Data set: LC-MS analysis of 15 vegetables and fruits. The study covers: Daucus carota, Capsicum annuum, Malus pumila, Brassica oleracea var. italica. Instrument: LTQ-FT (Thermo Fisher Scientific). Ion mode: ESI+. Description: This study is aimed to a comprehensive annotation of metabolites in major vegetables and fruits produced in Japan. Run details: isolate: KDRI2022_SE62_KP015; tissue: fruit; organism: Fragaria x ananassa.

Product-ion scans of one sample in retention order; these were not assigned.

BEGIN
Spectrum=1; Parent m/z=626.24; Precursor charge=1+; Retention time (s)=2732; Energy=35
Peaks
331.20  0.33
343.21  0.19
421.26  0.07
525.10  0.07
543.18  0.31
561.06  0.36
578.05  0.06
578.80  1.00
END

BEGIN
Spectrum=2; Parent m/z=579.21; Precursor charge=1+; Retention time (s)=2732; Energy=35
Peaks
187.13  0.08
209.09  0.05
229.20  0.07
271.02  0.44
272.17  0.09
290.93  0.06
337.14  0.05
341.24  0.11
397.23  0.05
403.63  0.07
408.99  0.15
417.23  0.05
418.22  0.21
421.34  0.17
422.18  0.07
427.13  0.07
431.70  0.06
433.16  0.08
439.13  0.05
440.12  0.07
453.02  0.05
475.47  0.06
499.16  0.05
525.31  0.06
543.28  0.12
544.20  0.27
561.19  1.00
562.21  0.66
END

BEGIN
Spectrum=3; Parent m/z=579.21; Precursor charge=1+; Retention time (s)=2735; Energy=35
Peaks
261.14  0.04
271.13  0.31
289.10  0.06
291.04  0.07
300.96  0.05
331.05  0.05
341.24  0.09
343.34  0.10
397.14  0.06
409.11  0.08
421.10  0.11
427.25  0.13
433.14  0.09
439.14  0.09
453.15  0.05
525.19  0.19
542.61  0.04
543.23  0.26
560.63  0.18
561.25  1.00
END

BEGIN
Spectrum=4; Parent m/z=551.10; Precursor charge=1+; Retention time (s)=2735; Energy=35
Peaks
303.06  1.00
END

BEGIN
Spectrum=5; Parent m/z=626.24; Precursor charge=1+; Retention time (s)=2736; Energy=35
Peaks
331.12  0.29
343.15  0.19
421.18  0.06
525.05  0.08
543.06  0.25
560.45  0.05
561.11  0.37
578.22  0.15
578.88  1.00
END

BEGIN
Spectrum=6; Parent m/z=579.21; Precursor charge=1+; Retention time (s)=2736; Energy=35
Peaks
247.18  0.06
271.05  0.53
291.18  0.06
302.14  0.04
341.14  0.09
342.12  0.07
393.28  0.06
397.32  0.11
409.05  0.12
410.18  0.09
412.65  0.04
418.20  0.08
421.09  0.18
422.25  0.07
426.99  0.13
433.14  0.07
439.30  0.09
440.49  0.04
453.04  0.10
525.35  0.05
526.27  0.07
543.21  0.10
544.10  0.09
561.20  1.00
562.25  0.49
END

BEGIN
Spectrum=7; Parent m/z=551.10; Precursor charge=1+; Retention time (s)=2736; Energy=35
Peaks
303.08  1.00
304.05  0.14
533.08  0.04
END

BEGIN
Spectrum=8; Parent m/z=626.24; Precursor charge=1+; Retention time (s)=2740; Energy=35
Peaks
331.10  0.33
343.15  0.20
421.27  0.08
525.09  0.09
543.12  0.25
560.51  0.06
561.16  0.34
578.12  0.12
578.85  1.00
END

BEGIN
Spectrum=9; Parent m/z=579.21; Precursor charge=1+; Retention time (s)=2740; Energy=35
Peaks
209.10  0.11
229.01  0.06
271.10  0.44
272.19  0.16
291.15  0.05
292.12  0.04
341.14  0.06
342.14  0.10
343.26  0.06
355.15  0.04
403.18  0.06
409.21  0.08
410.24  0.06
417.83  0.04
421.24  0.18
422.35  0.08
427.10  0.14
433.07  0.15
439.37  0.07
440.21  0.05
525.12  0.08
543.04  0.14
543.65  0.05
544.27  0.08
561.12  1.00
562.10  0.68
END

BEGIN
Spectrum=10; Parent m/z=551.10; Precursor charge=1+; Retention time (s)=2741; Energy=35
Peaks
303.08  1.00
304.07  0.29
533.12  0.05
END

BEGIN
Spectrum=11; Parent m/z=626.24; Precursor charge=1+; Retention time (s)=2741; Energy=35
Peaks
331.29  0.26
332.29  0.31
343.09  0.07
344.19  0.24
355.19  0.05
422.32  0.08
526.22  0.12
543.99  0.34
561.37  0.08
562.12  0.47
578.57  0.08
579.40  0.52
580.01  1.00
610.04  0.04
END

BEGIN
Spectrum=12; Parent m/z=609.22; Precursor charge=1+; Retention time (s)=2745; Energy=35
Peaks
173.97  0.05
203.45  0.05
219.12  1.00
246.85  0.07
265.05  0.07
301.16  0.05
313.82  0.09
331.21  0.08
336.98  0.07
361.22  0.10
383.05  0.10
447.43  0.20
449.13  0.14
454.86  0.06
467.14  0.16
473.19  0.06
529.17  0.18
546.98  0.06
555.18  0.17
556.88  0.05
564.19  0.07
573.08  0.15
578.79  0.08
579.69  0.10
590.44  0.37
591.07  0.69
591.91  0.05
599.93  0.20
END

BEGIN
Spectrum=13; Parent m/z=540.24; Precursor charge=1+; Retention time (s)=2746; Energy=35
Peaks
161.01  0.07
163.12  0.35
176.97  0.42
201.42  0.06
215.05  0.18
221.07  0.42
233.48  0.07
281.27  0.11
331.04  1.00
336.32  0.08
343.14  0.11
345.08  0.49
360.15  0.07
366.19  0.18
369.50  0.22
378.07  0.11
383.32  0.08
401.47  0.06
411.09  0.28
424.22  0.06
473.45  0.08
475.22  0.14
492.16  0.49
518.20  0.17
521.68  0.07
522.49  0.41
526.15  0.07
528.83  0.09
END

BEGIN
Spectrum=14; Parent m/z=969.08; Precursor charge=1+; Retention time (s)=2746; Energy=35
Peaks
429.44  0.18
453.05  0.53
463.31  0.12
482.46  0.41
667.21  0.23
676.13  0.38
703.27  0.18
734.63  0.16
770.63  0.22
789.21  0.11
799.44  0.20
801.88  0.37
842.15  0.36
887.28  0.44
927.74  0.47
950.26  1.00
950.95  0.45
END

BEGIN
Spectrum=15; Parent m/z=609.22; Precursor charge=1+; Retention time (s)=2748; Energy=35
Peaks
174.01  0.08
189.10  0.08
203.10  0.31
219.12  1.00
229.26  0.04
236.96  0.06
247.07  0.09
264.99  0.21
357.15  0.08
385.13  0.07
392.99  0.04
447.42  0.10
449.10  0.12
454.01  0.11
467.09  0.38
507.32  0.07
518.83  0.06
546.90  0.05
572.31  0.04
573.14  0.08
586.59  0.13
590.54  0.40
591.15  0.68
END

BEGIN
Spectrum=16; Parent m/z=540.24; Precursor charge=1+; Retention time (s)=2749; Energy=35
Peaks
177.05  0.57
195.05  0.10
196.92  0.15
204.92  0.08
221.02  0.58
230.31  0.06
314.20  0.08
331.21  1.00
332.15  0.11
337.29  0.08
344.51  0.32
345.18  0.51
365.46  0.13
369.46  0.18
376.59  0.10
388.04  0.09
395.52  0.08
408.35  0.08
411.16  0.19
414.03  0.06
425.47  0.09
451.52  0.06
459.77  0.11
470.14  0.06
492.55  0.32
494.98  0.19
522.12  0.22
523.40  0.34
END

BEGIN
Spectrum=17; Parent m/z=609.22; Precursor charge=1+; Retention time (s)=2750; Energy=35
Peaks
203.16  0.16
204.59  0.17
219.16  1.00
219.96  0.30
236.93  0.12
247.88  0.11
248.93  0.36
373.26  0.25
380.42  0.11
406.09  0.25
410.82  0.18
433.37  0.12
447.25  0.33
451.73  0.13
467.12  0.28
468.02  0.99
471.94  0.15
478.60  0.14
507.24  0.17
530.41  0.13
547.92  0.14
557.59  0.29
565.73  0.11
574.11  0.11
591.97  0.75
593.43  0.12
594.43  0.13
600.86  0.17
END

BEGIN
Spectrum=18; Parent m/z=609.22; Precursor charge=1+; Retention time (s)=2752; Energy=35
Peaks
189.01  0.06
201.09  0.05
203.05  0.21
219.10  1.00
236.86  0.07
246.84  0.07
265.01  0.06
431.21  0.06
447.43  0.14
467.13  0.37
469.19  0.05
554.74  0.06
562.86  0.07
572.02  0.05
573.18  0.11
590.27  0.12
590.90  0.72
END

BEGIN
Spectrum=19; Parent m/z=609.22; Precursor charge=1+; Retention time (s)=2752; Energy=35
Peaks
188.98  0.06
203.01  0.20
219.35  0.42
220.19  0.26
249.04  0.14
265.77  0.12
310.18  0.06
345.22  0.04
372.73  0.11
413.37  0.05
447.51  0.18
449.98  0.09
468.12  0.33
497.78  0.04
520.24  0.10
535.48  0.09
544.21  0.07
555.93  0.10
573.21  0.13
573.89  0.05
574.50  0.13
591.36  0.11
592.04  1.00
END

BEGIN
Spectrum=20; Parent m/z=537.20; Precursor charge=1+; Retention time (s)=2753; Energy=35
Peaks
193.07  0.05
205.07  0.04
241.06  0.06
246.95  0.08
273.06  0.11
291.04  0.14
296.96  0.04
315.16  0.20
333.20  0.11
339.21  0.07
342.96  0.06
363.19  0.17
367.09  0.27
381.10  0.24
385.13  1.00
399.06  0.05
482.64  0.04
483.28  0.07
501.16  0.10
519.08  0.21
END

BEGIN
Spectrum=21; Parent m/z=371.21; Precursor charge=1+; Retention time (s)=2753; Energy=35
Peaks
132.94  0.32
191.16  0.22
208.59  0.10
209.20  1.00
217.05  0.06
233.10  0.04
235.08  0.04
245.08  0.04
258.91  0.05
281.04  0.23
283.19  0.04
293.33  0.07
297.29  0.05
309.45  0.06
325.10  0.06
326.18  0.04
327.37  0.09
335.44  0.05
339.14  0.05
340.93  0.12
343.20  0.12
350.13  0.08
350.76  0.08
353.12  0.63
354.13  0.08
359.09  0.23
361.61  0.06
END

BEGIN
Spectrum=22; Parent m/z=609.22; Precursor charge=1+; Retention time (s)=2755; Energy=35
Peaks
203.20  0.21
219.14  0.32
220.07  0.40
221.45  0.21
236.02  0.12
237.98  0.19
247.19  0.18
248.26  0.10
264.17  0.10
285.26  0.09
308.42  0.12
355.14  0.46
373.03  0.13
410.43  0.11
455.81  0.20
463.78  0.24
467.70  0.38
468.30  0.26
469.40  0.10
482.39  0.16
513.28  0.15
548.15  0.10
565.34  0.09
571.93  0.18
574.24  0.26
583.57  0.09
591.79  1.00
598.90  0.14
END

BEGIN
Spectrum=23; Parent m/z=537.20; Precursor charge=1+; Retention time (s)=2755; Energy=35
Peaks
205.04  0.06
247.03  0.12
273.10  0.11
291.03  0.09
297.08  0.08
314.98  0.23
333.06  0.10
357.18  0.06
363.21  0.08
367.07  0.24
378.89  0.04
381.12  0.25
385.11  1.00
396.92  0.06
482.91  0.13
501.24  0.09
519.11  0.26
END

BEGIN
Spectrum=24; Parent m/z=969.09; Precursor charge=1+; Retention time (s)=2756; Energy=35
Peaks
318.99  0.18
394.22  1.00
436.50  0.39
463.08  0.89
471.22  0.27
481.10  0.17
593.37  0.53
644.49  0.30
659.21  0.28
713.29  0.23
788.25  0.40
805.02  0.26
807.57  0.91
814.27  0.18
823.16  0.16
840.89  0.47
854.59  0.78
896.96  0.26
935.93  0.23
947.42  0.75
949.89  0.58
951.15  0.18
END

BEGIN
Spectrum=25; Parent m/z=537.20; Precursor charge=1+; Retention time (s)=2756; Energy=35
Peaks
174.85  0.06
205.06  0.06
247.07  0.06
260.08  0.06
273.04  0.09
274.07  0.14
291.04  0.06
292.03  0.14
298.18  0.16
315.19  0.10
316.19  0.19
334.19  0.06
340.17  0.08
364.30  0.12
367.33  0.13
368.12  0.25
381.11  0.12
382.24  0.19
385.10  0.58
386.16  1.00
406.23  0.06
440.86  0.15
466.41  0.06
484.39  0.06
502.34  0.22
506.23  0.15
519.51  0.07
520.15  0.59
END

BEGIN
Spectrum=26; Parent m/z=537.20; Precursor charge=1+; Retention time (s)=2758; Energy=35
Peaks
180.87  0.05
204.96  0.08
241.19  0.06
247.08  0.12
273.11  0.12
291.21  0.10
297.15  0.10
315.08  0.18
333.11  0.14
357.15  0.04
363.09  0.13
367.07  0.30
381.14  0.25
385.19  1.00
465.08  0.08
483.14  0.10
501.14  0.13
518.69  0.05
519.30  0.16
END

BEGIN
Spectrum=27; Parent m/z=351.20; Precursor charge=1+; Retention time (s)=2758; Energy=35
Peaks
146.49  0.05
153.01  0.07
189.04  0.46
203.20  0.08
260.90  0.05
273.93  0.05
278.39  0.05
279.06  0.08
287.09  0.08
297.17  0.10
305.23  0.13
315.17  0.20
323.31  0.09
333.09  1.00
341.60  0.09
END

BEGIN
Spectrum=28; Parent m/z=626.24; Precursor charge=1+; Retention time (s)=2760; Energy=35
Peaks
188.91  0.07
203.22  0.08
219.14  0.63
237.05  0.07
290.07  0.08
331.21  0.17
343.10  0.15
353.11  0.05
367.43  0.05
439.16  0.07
448.93  0.08
466.79  0.04
467.41  0.06
529.18  0.04
543.19  0.06
561.16  0.20
573.25  0.06
578.84  0.28
590.85  0.09
607.64  0.05
608.88  1.00
END

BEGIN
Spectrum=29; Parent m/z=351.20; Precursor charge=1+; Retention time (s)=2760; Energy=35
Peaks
108.92  0.04
135.05  0.09
153.00  0.14
160.93  0.10
171.00  0.08
188.96  0.45
200.11  0.08
215.13  0.05
225.07  0.06
237.04  0.07
262.18  0.04
267.02  0.05
274.98  0.06
277.35  0.05
279.07  0.05
289.12  0.05
291.10  0.07
293.27  0.08
297.11  0.08
303.15  0.09
305.10  0.05
306.18  0.06
310.15  0.06
315.15  0.27
323.20  0.14
333.06  1.00
334.02  0.07
341.96  0.05
END

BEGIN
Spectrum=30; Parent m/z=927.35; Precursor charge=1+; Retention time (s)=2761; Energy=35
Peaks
401.23  0.04
490.12  0.07
506.26  0.05
611.26  0.05
647.21  0.18
679.30  0.09
712.23  0.21
738.28  0.20
756.03  0.08
770.33  0.47
809.30  0.05
851.17  0.04
867.22  0.07
877.32  0.13
891.33  0.12
895.37  1.00
909.34  0.11
END

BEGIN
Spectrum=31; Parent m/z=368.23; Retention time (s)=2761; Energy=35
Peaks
159.08  0.05
187.64  0.07
188.99  0.12
206.23  0.07
236.22  0.10
240.12  0.04
264.12  0.04
267.24  0.05
274.19  0.05
277.97  0.17
322.17  0.16
323.91  0.25
325.66  0.05
327.32  0.17
337.66  0.08
344.62  0.08
349.56  0.12
350.18  1.00
351.02  0.14
359.85  0.10
END

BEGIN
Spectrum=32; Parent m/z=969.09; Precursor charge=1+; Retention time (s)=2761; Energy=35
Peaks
313.23  0.22
360.49  0.14
409.02  0.08
410.96  0.25
453.24  0.29
480.74  0.24
524.90  0.31
531.17  0.52
580.78  0.25
589.13  0.34
646.06  0.08
763.29  0.24
777.88  0.17
783.52  0.32
789.42  0.09
806.34  0.27
815.35  0.28
825.70  0.28
836.80  0.47
842.34  0.46
876.99  0.40
919.49  0.44
936.31  0.32
950.16  0.13
951.56  1.00
END

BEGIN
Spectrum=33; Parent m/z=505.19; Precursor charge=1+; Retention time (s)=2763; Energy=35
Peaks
211.15  0.16
235.03  0.05
253.05  0.20
257.19  0.08
277.07  0.17
319.28  0.05
324.20  0.05
337.18  0.07
342.17  0.05
343.08  0.07
355.12  0.59
366.97  0.09
373.14  1.00
421.24  0.05
433.34  0.05
451.25  0.07
469.03  0.17
487.13  0.35
488.22  0.07
END

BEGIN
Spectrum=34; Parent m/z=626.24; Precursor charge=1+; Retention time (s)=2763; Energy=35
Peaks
203.10  0.09
219.04  0.49
264.78  0.05
385.01  0.04
457.32  0.05
464.42  0.05
467.08  0.10
469.52  0.05
508.23  0.09
535.60  0.14
542.69  0.09
546.74  0.05
555.23  0.05
560.32  0.04
563.73  0.11
572.01  0.17
578.26  0.19
579.03  0.11
591.16  0.09
595.87  0.04
598.38  0.04
602.83  0.12
608.02  0.28
608.85  1.00
609.46  0.07
END

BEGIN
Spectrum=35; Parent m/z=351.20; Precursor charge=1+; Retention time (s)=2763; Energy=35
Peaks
135.09  0.20
147.05  0.06
153.12  0.06
171.01  0.07
188.97  0.55
191.33  0.05
225.02  0.10
230.98  0.08
257.10  0.05
263.07  0.10
269.29  0.05
272.90  0.07
277.33  0.08
278.95  0.10
291.19  0.11
293.29  0.07
305.20  0.09
306.84  0.10
315.19  0.27
321.14  0.06
323.24  0.14
333.20  1.00
END

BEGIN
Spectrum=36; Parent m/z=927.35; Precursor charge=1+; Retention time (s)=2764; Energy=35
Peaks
490.30  0.08
506.20  0.05
611.36  0.06
629.29  0.07
643.26  0.05
647.29  0.14
679.25  0.08
712.20  0.23
738.21  0.18
756.03  0.08
770.18  0.44
859.22  0.07
867.40  0.06
877.43  0.14
891.18  0.13
895.23  1.00
909.29  0.12
END

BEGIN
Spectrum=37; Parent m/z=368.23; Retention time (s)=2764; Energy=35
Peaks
171.03  0.06
185.29  0.05
189.10  0.13
211.03  0.04
217.11  0.04
224.20  0.07
240.08  0.08
248.71  0.05
278.12  0.07
305.07  0.08
307.40  0.04
308.01  0.06
310.26  0.09
318.09  0.06
320.28  0.05
322.05  0.14
323.17  0.14
324.03  0.39
325.13  0.10
327.18  0.13
332.02  0.13
337.97  0.05
340.10  0.12
345.19  0.06
350.18  1.00
351.02  0.19
368.15  0.04
END

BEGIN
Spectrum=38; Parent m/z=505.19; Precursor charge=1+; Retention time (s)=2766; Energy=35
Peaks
211.09  0.18
235.14  0.04
253.10  0.15
277.16  0.05
343.09  0.06
355.06  0.44
373.05  1.00
451.19  0.05
469.21  0.13
487.09  0.20
END

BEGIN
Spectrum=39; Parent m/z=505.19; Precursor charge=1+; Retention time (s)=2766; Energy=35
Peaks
210.98  0.11
212.07  0.11
253.17  0.06
254.20  0.05
258.14  0.05
277.13  0.06
320.15  0.07
355.26  0.17
356.18  0.44
368.17  0.04
373.31  0.34
374.09  1.00
452.20  0.04
470.01  0.14
488.09  0.36
END

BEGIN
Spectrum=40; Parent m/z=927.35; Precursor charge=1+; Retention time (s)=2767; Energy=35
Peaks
448.29  0.05
490.13  0.06
506.21  0.05
629.19  0.06
643.42  0.04
647.37  0.10
679.16  0.07
712.32  0.24
738.29  0.13
756.25  0.05
770.21  0.42
835.22  0.06
851.26  0.08
859.21  0.06
867.44  0.05
877.26  0.13
891.32  0.12
895.27  1.00
909.27  0.11
END

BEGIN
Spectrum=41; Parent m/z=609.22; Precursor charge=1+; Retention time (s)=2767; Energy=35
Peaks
219.21  0.08
254.35  0.07
264.79  0.13
271.09  0.07
273.33  0.08
303.03  0.21
345.20  0.11
355.01  0.09
356.12  0.08
369.25  0.12
395.13  0.14
398.62  0.08
410.98  0.16
413.26  0.07
447.06  0.16
449.45  0.47
463.90  0.07
473.31  0.08
489.23  0.07
494.20  0.11
522.24  0.30
523.13  0.08
544.07  0.08
557.41  0.09
563.08  0.08
575.05  0.54
592.68  1.00
593.49  0.27
END

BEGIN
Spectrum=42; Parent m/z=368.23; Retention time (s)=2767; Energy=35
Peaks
148.81  0.05
171.45  0.05
205.14  0.05
207.92  0.05
217.81  0.05
219.06  0.05
229.19  0.06
246.74  0.07
257.11  0.11
258.16  0.05
259.93  0.05
268.16  0.08
278.09  0.09
279.15  0.06
280.24  0.08
283.02  0.05
290.18  0.05
299.95  0.11
308.22  0.07
312.16  0.05
322.29  0.16
324.10  0.34
327.24  0.17
332.20  0.16
340.16  0.11
350.16  1.00
351.11  0.19
358.93  0.11
END

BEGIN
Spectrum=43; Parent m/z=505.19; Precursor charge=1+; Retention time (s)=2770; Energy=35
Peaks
211.09  0.16
212.10  0.13
235.14  0.05
253.04  0.12
254.12  0.12
277.16  0.05
278.13  0.05
320.15  0.04
343.99  0.09
355.13  0.20
356.11  0.43
368.29  0.06
373.17  0.48
374.13  1.00
417.22  0.05
452.28  0.09
470.21  0.23
488.21  0.26
END

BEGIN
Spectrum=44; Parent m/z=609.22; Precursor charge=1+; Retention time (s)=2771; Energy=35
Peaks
220.24  0.05
223.08  0.07
263.32  0.07
285.05  0.06
301.03  0.05
303.28  0.11
317.22  0.07
355.10  0.06
377.39  0.08
393.05  0.17
395.09  0.07
423.09  0.11
447.45  0.07
449.14  0.20
469.36  0.08
473.07  0.06
479.08  0.22
510.17  0.09
515.92  0.09
522.35  0.32
539.38  0.06
541.17  0.05
557.16  0.64
558.16  0.07
566.32  0.07
575.14  0.74
580.49  0.06
593.09  1.00
END

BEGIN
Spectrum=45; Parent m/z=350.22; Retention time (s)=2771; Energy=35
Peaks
152.99  0.35
170.74  0.71
209.11  0.04
252.10  0.05
260.77  0.04
262.07  0.09
268.22  0.06
272.20  0.06
289.30  0.05
292.15  0.05
302.22  0.07
304.24  0.13
305.00  0.16
308.33  0.14
314.14  0.08
315.00  0.07
321.61  0.08
323.32  0.06
328.20  0.04
330.98  0.06
332.18  0.69
332.82  1.00
338.51  0.07
340.98  0.10
END

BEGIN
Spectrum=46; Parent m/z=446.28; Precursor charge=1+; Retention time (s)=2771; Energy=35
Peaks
299.08  0.04
393.07  1.00
411.07  0.11
428.45  0.20
END

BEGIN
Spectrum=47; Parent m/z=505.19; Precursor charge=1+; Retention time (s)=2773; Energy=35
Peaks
211.09  0.13
212.12  0.12
236.15  0.04
253.04  0.09
254.09  0.10
278.12  0.05
320.02  0.05
338.09  0.05
344.14  0.07
355.20  0.17
356.08  0.40
373.07  0.32
374.03  1.00
417.16  0.11
434.14  0.04
452.05  0.08
470.13  0.14
488.11  0.29
END

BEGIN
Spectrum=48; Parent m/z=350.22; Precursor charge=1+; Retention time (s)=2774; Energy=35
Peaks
153.06  0.60
170.17  0.18
170.87  0.50
252.24  0.04
276.18  0.04
286.27  0.04
287.15  0.05
304.12  0.10
304.97  0.13
306.23  0.07
314.16  0.05
322.10  0.09
332.29  1.00
333.06  0.28
END

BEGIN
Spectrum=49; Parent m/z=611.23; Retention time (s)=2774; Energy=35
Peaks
219.20  0.17
283.45  0.09
289.29  0.18
302.20  0.16
303.02  0.13
333.11  0.11
355.28  0.07
377.09  0.12
393.03  0.09
413.02  0.10
431.21  0.15
441.29  0.13
446.76  0.07
464.21  0.09
465.21  0.19
469.16  0.10
490.91  0.08
491.52  0.08
492.28  0.07
494.16  0.21
522.23  0.37
544.97  0.11
557.17  1.00
567.18  0.11
575.06  0.53
575.72  0.17
592.92  0.93
599.52  0.12
END

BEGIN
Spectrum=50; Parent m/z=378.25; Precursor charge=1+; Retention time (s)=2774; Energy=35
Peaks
134.97  0.12
152.96  1.00
170.29  0.08
170.89  0.18
332.83  0.09
360.25  0.08
END

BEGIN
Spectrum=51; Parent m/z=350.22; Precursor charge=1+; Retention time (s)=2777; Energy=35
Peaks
135.07  0.04
152.93  0.53
170.07  0.13
170.80  0.51
209.14  0.06
304.29  0.06
332.06  0.49
332.82  1.00
END
